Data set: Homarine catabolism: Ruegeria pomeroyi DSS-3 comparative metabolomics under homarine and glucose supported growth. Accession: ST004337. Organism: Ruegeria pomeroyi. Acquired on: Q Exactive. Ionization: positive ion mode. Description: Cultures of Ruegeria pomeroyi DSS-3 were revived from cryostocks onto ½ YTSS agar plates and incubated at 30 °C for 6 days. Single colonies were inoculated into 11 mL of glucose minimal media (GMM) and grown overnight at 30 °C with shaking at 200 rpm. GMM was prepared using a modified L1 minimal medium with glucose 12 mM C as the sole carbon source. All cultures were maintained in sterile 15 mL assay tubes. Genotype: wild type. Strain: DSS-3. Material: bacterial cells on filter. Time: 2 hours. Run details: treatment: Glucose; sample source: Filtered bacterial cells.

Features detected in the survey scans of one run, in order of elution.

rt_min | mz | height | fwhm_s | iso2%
24.87 | 139.1117 | 2.5e4 | 9 | -
24.88 | 120.0792 | 2.3e4 | 9 | -
24.88 | 234.1337 | 2.1e4 | 17 | -
24.90 | 169.0459 | 3.7e4 | 39 | -
24.90 | 344.9555 | 1.9e4 | 5 | -
24.91 | 120.9725 | 1.0e5 | 190 | -
24.91 | 218.8955 | 4.1e4 | 53 | -
24.91 | 102.0223 | 3.8e4 | 18 | -
24.91 | 241.1547 | 3.6e4 | 63 | -
24.91 | 378.9006 | 3.3e4 | 8 | -
24.91 | 203.0067 | 3.1e4 | 8 | -
24.91 | 155.1067 | 3.1e4 | 58 | -
24.91 | 108.0811 | 2.8e4 | 8 | -
24.91 | 150.0914 | 2.3e4 | 8 | -
24.91 | 188.1281 | 2.1e4 | 17 | -
24.91 | 273.9599 | 2.1e4 | 5 | -
24.91 | 86.0242 | 2.0e4 | 6 | -
24.91 | 188.9416 | 2.0e4 | 11 | -
24.93 | 202.9219 | 1.5e5 | 191 | -
24.93 | 136.9497 | 6.7e4 | 4 | -
24.93 | 143.0484 | 6.1e4 | 5 | -
24.93 | 127.0479 | 5.8e4 | 43 | -
24.93 | 260.9122 | 3.7e4 | 65 | -
24.93 | 259.1475 | 3.0e4 | 48 | -
24.93 | 180.9397 | 2.7e4 | 50 | -
24.93 | 172.9584 | 2.7e4 | 51 | -
24.93 | 304.2480 | 2.3e4 | 10 | -
24.93 | 76.0649 | 1.9e4 | 16 | -
24.95 | 141.0770 | 6.4e4 | 11 | -
24.95 | 170.1176 | 3.6e4 | 12 | -
24.98 | 146.0924 | 2.2e5 | 4 | -
24.98 | 153.1134 | 2.2e5 | 4 | -
24.98 | 138.1026 | 2.2e5 | 4 | -
24.98 | 169.1085 | 2.0e5 | 4 | -
24.98 | 96.0812 | 2.0e5 | 4 | -
24.98 | 102.0666 | 1.9e5 | 16 | -
24.98 | 141.1135 | 1.8e5 | 4 | -
24.98 | 136.0870 | 1.8e5 | 4 | -
24.98 | 171.1241 | 1.7e5 | 7 | -
24.98 | 181.1085 | 1.7e5 | 4 | -
24.98 | 132.0768 | 1.5e5 | 9 | -
24.98 | 151.0979 | 1.5e5 | 38 | -
24.98 | 133.0609 | 1.4e5 | 11 | -
24.98 | 172.1082 | 1.4e5 | 4 | -
24.98 | 149.0921 | 1.4e5 | 4 | -
24.98 | 157.1084 | 1.3e5 | 6 | -
